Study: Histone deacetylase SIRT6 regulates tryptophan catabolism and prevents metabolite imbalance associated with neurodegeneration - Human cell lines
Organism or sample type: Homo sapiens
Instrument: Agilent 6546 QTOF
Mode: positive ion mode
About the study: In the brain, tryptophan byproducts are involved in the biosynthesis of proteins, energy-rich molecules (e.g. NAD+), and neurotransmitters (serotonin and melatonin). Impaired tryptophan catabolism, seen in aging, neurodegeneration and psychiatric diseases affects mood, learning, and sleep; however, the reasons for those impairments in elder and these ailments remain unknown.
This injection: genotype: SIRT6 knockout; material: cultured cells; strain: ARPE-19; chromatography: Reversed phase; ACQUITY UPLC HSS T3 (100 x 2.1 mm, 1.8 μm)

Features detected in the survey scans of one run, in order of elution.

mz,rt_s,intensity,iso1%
285.082,149,1.0e5,-
289.048,149,8.7e4,-
172.133,149,7.7e4,-
438.153,149,7.1e4,-
351.023,149,7.0e4,-
384.088,149,6.2e4,-
221.095,149,5.5e4,-
345.015,149,4.4e4,-
153.040,149,2.9e4,-
416.177,149,2.9e4,-
201.015,149,2.9e4,-
311.030,149,2.3e4,-
383.192,149,1.9e4,-
549.937,149,1.8e4,-
373.004,149,1.8e4,-
245.137,149,1.7e4,-
277.175,151,1.0e5,-
207.024,151,6.7e4,-
145.049,151,6.7e4,-
237.086,151,5.5e4,-
163.060,151,4.5e4,-
170.042,151,4.0e4,-
103.039,151,3.8e4,-
85.028,151,3.6e4,-
101.003,151,2.3e4,-
279.229,151,2.3e4,-
86.060,152,8.3e4,-
96.922,152,7.0e4,-
148.004,152,6.8e4,-
176.055,152,6.0e4,-
184.037,152,5.6e4,-
245.149,152,4.7e4,-
332.561,152,4.3e4,32
128.070,152,4.1e4,-
354.127,152,2.7e4,-
376.171,152,2.2e4,-
225.120,152,2.1e4,-
127.050,152,2.0e4,-
148.069,152,1.8e4,-
162.058,153,1.0e5,-
240.120,153,7.4e4,-
187.057,153,4.7e4,-
322.106,153,3.5e4,-
298.114,153,2.7e4,-
548.089,153,2.4e4,50
192.024,153,2.1e4,-
165.075,153,2.1e4,-
537.097,153,1.9e4,46
87.044,154,4.3e4,-
98.919,154,3.3e4,-
157.083,154,2.5e4,-
262.808,154,2.2e4,48
105.054,154,2.1e4,-
190.107,154,2.1e4,-
393.708,154,1.9e4,-
228.977,156,1.5e5,-
220.063,156,9.1e4,-
143.068,156,8.7e4,-
149.020,156,8.4e4,-
266.933,156,7.2e4,-
180.101,156,6.8e4,-
127.038,156,6.1e4,-
308.918,156,5.7e4,-
280.129,156,5.4e4,-
206.995,156,4.3e4,17
120.065,156,3.1e4,-
310.914,156,2.1e4,-
341.181,156,1.9e4,-
265.085,156,1.7e4,-
459.171,157,1.4e5,22
372.083,157,9.9e4,16
472.239,157,8.2e4,25
503.135,157,6.5e4,-
129.066,157,2.8e4,-
394.065,157,2.7e4,-
497.126,157,2.7e4,-
202.118,157,2.1e4,-
470.138,157,2.0e4,-
525.117,157,1.9e4,-
144.102,157,1.8e4,-
454.181,158,6.8e4,23
382.121,158,3.3e4,-
150.022,158,2.5e4,-
360.139,158,2.0e4,-
104.107,159,1.1e5,-
203.081,159,7.5e4,-
184.058,159,5.4e4,-
233.099,159,3.2e4,-
211.105,159,3.1e4,-
162.076,159,2.8e4,-
265.055,159,2.1e4,-
196.865,159,2.1e4,-
169.986,159,2.0e4,-
279.100,159,1.8e4,-
218.981,161,1.2e5,-
312.120,161,1.1e5,13
198.052,161,1.0e5,-
451.092,161,8.8e4,-
294.154,161,7.4e4,-
181.026,161,6.0e4,-
